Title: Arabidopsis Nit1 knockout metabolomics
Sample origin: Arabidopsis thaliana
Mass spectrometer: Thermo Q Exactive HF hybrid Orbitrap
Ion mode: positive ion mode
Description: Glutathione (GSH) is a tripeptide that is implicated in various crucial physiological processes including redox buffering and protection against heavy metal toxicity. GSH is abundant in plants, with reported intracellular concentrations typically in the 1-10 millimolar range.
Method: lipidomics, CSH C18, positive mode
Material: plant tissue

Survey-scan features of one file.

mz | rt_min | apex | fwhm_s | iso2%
318.2643 | 1.46 | 3.2e5 | 2 | -
615.2461 | 1.47 | 3.2e5 | 3 | 28
305.2479 | 1.48 | 9.1e5 | 7 | -
367.2636 | 1.49 | 2.8e6 | 3 | 3
349.2530 | 1.49 | 8.4e5 | 3 | -
300.2900 | 1.49 | 6.4e5 | 3 | -
228.2325 | 1.52 | 1.6e6 | 3 | -
825.4771 | 1.53 | 1.4e6 | 3 | 14
820.5220 | 1.53 | 9.5e5 | 3 | 16
1040.8282 | 1.53 | 1.0e6 | 4 | -
619.4354 | 1.53 | 4.2e5 | 4 | -
522.3563 | 1.53 | 3.4e5 | 3 | -
1041.3292 | 1.54 | 3.5e6 | 3 | -
1041.0786 | 1.54 | 2.5e6 | 4 | -
1041.8301 | 1.54 | 1.8e6 | 4 | -
293.2478 | 1.55 | 9.4e5 | 3 | -
678.4819 | 1.55 | 5.3e5 | 2 | -
722.5059 | 1.55 | 4.2e5 | 3 | -
338.3058 | 1.55 | 3.2e5 | 2 | -
634.4529 | 1.56 | 5.6e5 | 3 | -
146.0636 | 1.56 | 3.8e5 | 71 | -
663.3726 | 1.56 | 3.2e5 | 5 | -
510.3560 | 1.57 | 3.7e6 | 3 | 5
590.4269 | 1.57 | 5.1e5 | 3 | -
360.2537 | 1.57 | 4.3e5 | 3 | -
698.4382 | 1.57 | 6.3e5 | 3 | 13
532.3376 | 1.57 | 4.0e5 | 3 | -
304.2487 | 1.57 | 3.2e5 | 3 | -
546.4008 | 1.58 | 5.4e5 | 3 | -
502.3741 | 1.58 | 4.3e5 | 4 | -
242.2846 | 1.59 | 1.0e6 | 3 | -
1044.5825 | 1.59 | 8.4e5 | 4 | -
458.3481 | 1.59 | 4.1e5 | 3 | -
1044.8326 | 1.60 | 1.0e6 | 4 | -
375.2511 | 1.60 | 9.1e5 | 3 | -
1044.3321 | 1.60 | 3.5e5 | 4 | -
370.2956 | 1.60 | 3.5e5 | 3 | -
784.4772 | 1.61 | 1.6e6 | 3 | 12
284.3314 | 1.61 | 5.2e5 | 3 | -
330.2430 | 1.61 | 4.5e5 | 3 | -
